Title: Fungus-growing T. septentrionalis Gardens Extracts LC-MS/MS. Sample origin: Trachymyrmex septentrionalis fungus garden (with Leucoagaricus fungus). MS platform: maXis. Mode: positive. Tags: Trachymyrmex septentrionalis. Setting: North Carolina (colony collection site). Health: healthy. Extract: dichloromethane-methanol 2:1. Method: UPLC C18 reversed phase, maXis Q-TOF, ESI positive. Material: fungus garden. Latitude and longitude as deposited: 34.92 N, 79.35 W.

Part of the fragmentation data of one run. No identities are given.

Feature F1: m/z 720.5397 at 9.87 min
m/z          I(rel)
103.072      4
191.143      6
195.002      4
201.164      4
242.112      4
278.136      6
279.140      11
324.139      15
341.110      4
390.269      10
392.274      7
436.267      21
452.305      7
453.297      8
496.287      40
497.293      13
548.397      11
549.403      9
564.438      5
567.405      5
608.337      4
608.420      35
609.419      16
610.412      10
626.514      5
660.544      5
718.476      4
720.539      100

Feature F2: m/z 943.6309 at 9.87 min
m/z          I(rel)
117.090      7
181.115      5
219.167      5
299.251      10
306.180      4
349.171      4
356.328      4
371.115      4
383.214      4
447.211      5
503.410      4
549.358      4
607.276      4
632.458      6
645.350      7
646.352      4
675.311      7
771.540      4
793.540      4
850.585      5
903.590      5
939.558      5
940.456      5
940.666      4
940.908      5
941.548      4
941.577      5
943.627      100

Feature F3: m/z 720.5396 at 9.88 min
m/z          I(rel)
110.069      8
147.117      6
167.997      6
174.129      8
191.148      8
208.127      9
232.129      7
234.145      6
278.130      7
324.141      13
327.075      7
330.240      6
334.233      6
390.263      7
391.273      8
436.279      21
437.268      14
495.267      7
496.291      23
520.341      6
548.393      17
553.451      7
566.398      13
581.292      7
608.416      32
609.421      23
611.901      6
720.539      100

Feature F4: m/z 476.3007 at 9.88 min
m/z          I(rel)
123.117      5
129.052      4
167.993      100
168.997      11
169.992      5
185.137      5
392.311      4
473.299      4
473.389      4

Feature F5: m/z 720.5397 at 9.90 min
m/z          I(rel)
117.958      7
177.132      6
191.145      15
234.150      12
260.124      7
276.203      6
278.132      13
279.144      7
288.232      6
306.141      12
324.148      14
362.357      6
384.178      6
385.175      6
392.281      11
432.263      7
436.277      7
437.266      6
447.053      6
452.306      7
496.295      50
548.408      15
549.397      7
567.547      6
608.414      83
609.432      23
610.409      8
720.538      100

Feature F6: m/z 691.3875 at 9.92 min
m/z          I(rel)
117.066      6
137.128      6
153.035      7
154.977      8
163.058      11
167.997      7
170.059      8
207.110      5
209.109      7
223.075      6
250.266      8
270.229      6
287.264      6
353.115      14
360.296      8
465.242      11
466.240      6
573.267      6
577.364      9
578.370      14
597.482      6
652.449      6
688.753      6
689.401      6
689.443      9
689.494      47
689.601      23
691.383      100

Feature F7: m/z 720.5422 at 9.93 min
m/z          I(rel)
143.091      6
150.057      8
157.095      6
191.147      12
217.151      6
234.151      8
260.125      6
262.147      12
278.140      17
325.147      11
327.231      8
328.234      6
336.127      5
346.271      5
375.274      6
390.267      6
392.283      8
436.259      5
437.271      7
453.305      7
478.233      6
496.286      17
503.408      6
522.489      6
562.414      6
608.415      56
609.427      24
720.542      100

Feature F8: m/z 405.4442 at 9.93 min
m/z          I(rel)
97.103       25
109.084      11
119.974      20
134.992      16
154.056      18
167.991      100
168.078      14
168.995      41
170.183      15
173.142      17
187.012      6
225.157      9
231.053      16
236.952      15
253.015      13
295.157      13
395.980      25
403.296      6

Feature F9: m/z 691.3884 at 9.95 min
m/z          I(rel)
191.112      3
577.368      15
578.355      4
578.394      3
579.395      3
606.283      3
606.598      2
689.494      57
689.617      8
691.389      100

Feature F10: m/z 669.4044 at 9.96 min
m/z          I(rel)
124.118      15
158.093      11
177.053      13
221.047      41
239.057      27
241.070      11
247.202      13
299.195      12
327.070      14
328.082      21
331.214      16
353.095      45
431.127      12
439.203      27
453.223      24
465.218      48
466.231      12
513.402      12
543.259      13
565.344      44
566.351      12
591.347      21
591.385      29
592.359      26
593.369      18
627.020      11
667.543      11
669.405      100

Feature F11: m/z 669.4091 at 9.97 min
m/z          I(rel)
105.071      32
149.058      14
151.074      24
171.053      16
179.035      16
195.066      16
221.046      20
222.052      13
239.054      33
241.078      19
327.081      100
333.109      16
353.092      63
431.145      14
439.192      37
440.214      15
453.218      25
465.215      27
467.212      15
479.229      33
549.483      18
565.334      61
566.335      17
591.359      50
623.044      14
648.440      22
666.511      15
669.409      96

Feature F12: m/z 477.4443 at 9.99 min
m/z          I(rel)
109.097      5
121.100      6
123.118      10
135.014      6
136.075      5
137.134      7
143.088      5
149.132      10
159.117      5
167.994      100
168.049      5
168.997      6
169.958      5
169.990      10
171.119      7
177.003      5
177.169      5
189.160      8
191.177      7
232.028      5
268.155      5
280.260      6
308.120      7
338.255      5
459.299      6
474.374      6
474.468      10
475.475      8

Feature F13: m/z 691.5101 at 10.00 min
m/z          I(rel)
163.034      2
201.159      2
273.047      2
287.110      2
333.227      2
391.301      3
397.096      2
403.238      2
407.137      3
427.311      2
449.252      2
465.249      2
467.258      10
467.365      2
508.399      2
577.375      8
578.393      3
579.385      29
580.392      13
634.327      2
643.430      2
650.468      2
660.391      2
689.382      3
689.431      2
689.496      23
689.599      7
691.513      100

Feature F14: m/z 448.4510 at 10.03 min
m/z          I(rel)
97.104       11
100.070      13
114.091      12
121.098      26
128.106      14
135.014      12
149.130      18
151.132      11
156.136      10
163.147      16
163.172      8
164.893      9
195.170      6
209.177      8
233.093      7
266.191      11
285.212      13
296.291      8
308.284      11
311.056      10
331.339      13
366.370      25
388.302      8
405.012      9
406.412      9
427.331      9
446.445      7
448.452      100

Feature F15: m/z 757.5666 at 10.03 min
m/z          I(rel)
158.975      4
169.083      4
173.130      4
184.071      6
191.142      8
201.052      4
243.274      4
274.125      5
363.119      4
425.728      4
431.249      12
432.249      8
484.293      4
504.951      4
515.290      6
515.381      14
516.389      6
562.401      5
645.319      5
645.450      16
646.444      10
654.686      5
689.538      5
708.774      5
753.542      4
754.544      6
755.575      8
757.563      100

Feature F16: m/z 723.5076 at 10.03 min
m/z          I(rel)
125.081      5
133.977      7
151.108      7
167.998      7
230.086      7
235.007      6
263.026      7
269.093      5
282.283      5
288.197      5
314.220      7
437.295      6
443.198      13
444.197      15
455.228      6
583.348      30
583.412      6
584.354      20
585.371      11
593.465      6
603.515      6
678.544      5
720.488      5
720.541      7
721.468      7
721.536      7
721.588      6
723.505      100

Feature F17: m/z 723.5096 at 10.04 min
m/z          I(rel)
105.071      7
112.112      6
137.038      8
177.158      6
215.049      5
262.142      5
318.249      7
320.097      5
328.084      5
379.396      5
425.279      5
443.202      8
444.208      9
473.187      8
477.307      5
551.297      5
555.242      7
556.270      4
562.396      5
583.200      5
583.357      60
584.350      20
603.575      5
604.365      6
608.405      5
703.453      6
720.072      5
723.508      100

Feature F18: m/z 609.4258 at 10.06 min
m/z          I(rel)
124.088      5
137.044      6
149.096      4
175.018      5
177.129      4
177.157      6
186.134      5
191.144      5
209.119      6
211.105      4
237.108      6
238.116      5
247.207      18
247.912      4
248.201      4
264.210      4
265.110      4
293.171      5
295.252      4
308.300      4
310.309      4
321.133      5
324.289      4
327.241      5
383.168      4
604.836      5
607.395      7
609.424      100

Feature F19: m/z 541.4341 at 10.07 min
m/z          I(rel)
119.082      12
120.966      18
129.068      14
135.069      17
137.128      14
174.100      12
186.103      16
189.160      12
191.113      10
199.943      16
226.120      12
241.191      12
261.120      56
262.125      12
267.311      16
279.147      12
279.237      10
283.285      9
371.222      13
373.361      9
399.260      10
401.282      27
402.284      31
493.963      10
498.376      9
502.410      9
538.242      10
541.435      100

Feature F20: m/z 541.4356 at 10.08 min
m/z          I(rel)
97.063       11
117.057      11
123.118      9
164.155      9
167.991      21
169.988      9
175.010      7
225.046      7
261.123      80
263.130      8
268.980      8
279.145      8
280.177      7
283.259      7
293.050      8
373.248      7
376.301      10
391.212      10
401.278      100
403.259      7
455.410      9
485.148      9
497.367      8
501.409      10
502.403      11
520.172      8
539.336      15
541.436      84

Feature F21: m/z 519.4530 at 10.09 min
m/z          I(rel)
98.984       100
105.073      22
187.156      18
220.858      17
226.062      6
230.150      11
240.260      16
252.054      13
332.965      9
347.119      9
352.302      10
385.281      10
445.202      12
476.395      16
481.347      9
488.453      8
502.457      9
516.342      6

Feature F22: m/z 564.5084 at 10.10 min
m/z          I(rel)
98.984       100
99.117       21
143.081      20
155.150      15
161.120      14
169.989      12
175.115      20
208.122      15
239.140      33
239.234      7
240.135      15
260.141      13
284.096      11
311.312      13
339.141      18
345.198      13
379.201      10
400.300      18
430.214      9
442.396      12
515.314      11
522.973      10
527.322      12
527.410      34
543.428      9
561.299      18
561.401      8
562.306      19

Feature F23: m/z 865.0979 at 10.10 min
m/z          I(rel)
157.124      7
177.121      6
195.179      3
235.166      4
273.204      5
364.168      3
379.227      3
433.049      2
479.242      3
526.370      4
531.234      3
606.570      3
618.856      3
697.153      4
742.367      3
751.477      2
768.639      5
821.408      3
823.633      3
848.654      3
861.284      4
861.414      4
861.573      5
862.503      7
862.606      5
862.916      5
863.421      3
865.102      100

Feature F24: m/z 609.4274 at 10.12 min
m/z          I(rel)
179.067      3
179.141      2
184.115      3
231.092      3
239.136      3
247.203      6
259.236      3
301.127      2
311.318      3
312.312      3
325.056      4
333.892      4
337.020      4
355.081      2
390.322      3
390.387      3
400.981      2
439.023      3
443.293      3
467.213      3
471.250      2
541.423      7
572.506      2
607.289      3
607.410      4
607.464      3
607.642      3
609.423      100

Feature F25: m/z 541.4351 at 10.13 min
m/z          I(rel)
120.966      11
145.107      5
192.062      4
244.083      5
253.165      4
261.121      39
261.199      7
261.225      4
262.137      8
271.205      5
327.228      4
333.238      4
375.083      6
387.269      4
401.275      100
402.280      23
403.243      5
405.209      6
539.865      4
541.434      47

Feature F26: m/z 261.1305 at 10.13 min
m/z          I(rel)
115.966      8
133.973      13
150.102      4
155.862      11
161.093      11
163.100      11
174.854      6
175.092      8
188.192      6
243.890      12
244.115      5
258.184      10
261.131      100

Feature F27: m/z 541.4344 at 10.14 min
m/z          I(rel)
120.962      8
167.994      6
261.123      55
401.280      100
402.279      20
539.313      15
541.437      96

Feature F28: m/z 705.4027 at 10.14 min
m/z          I(rel)
107.084      1
124.042      1
163.148      1
189.107      1
215.181      1
219.159      1
245.123      1
250.932      1
265.148      1
271.105      4
273.108      1
287.140      1
304.152      3
313.168      1
322.171      1
326.209      1
350.160      2
424.271      1
434.296      2
486.045      1
564.505      2
565.493      1
614.471      1
633.034      1
644.490      1
702.453      1
703.534      1
705.403      100

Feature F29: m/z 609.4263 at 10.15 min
m/z          I(rel)
111.112      3
175.018      3
209.119      2
210.102      3
213.098      3
221.083      3
231.075      4
239.091      3
249.097      2
281.055      3
282.060      2
285.025      2
287.195      2
305.220      4
337.309      3
355.074      7
356.017      4
356.069      4
372.953      3
401.276      5
419.005      5
419.034      2
440.376      3
514.368      3
541.429      3
606.865      5
607.395      3
609.426      100

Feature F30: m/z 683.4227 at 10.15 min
m/z          I(rel)
120.961      18
167.082      14
190.162      15
251.145      14
327.076      42
328.080      31
347.141      16
350.266      14
353.089      27
385.347      16
431.136      30
432.130      19
432.158      16
435.316      16
453.218      39
479.217      21
479.250      31
557.279      46
558.278      15
572.310      20
579.353      24
595.376      22
596.376      17
605.373      41
636.457      15
681.488      14
681.591      15
683.428      100
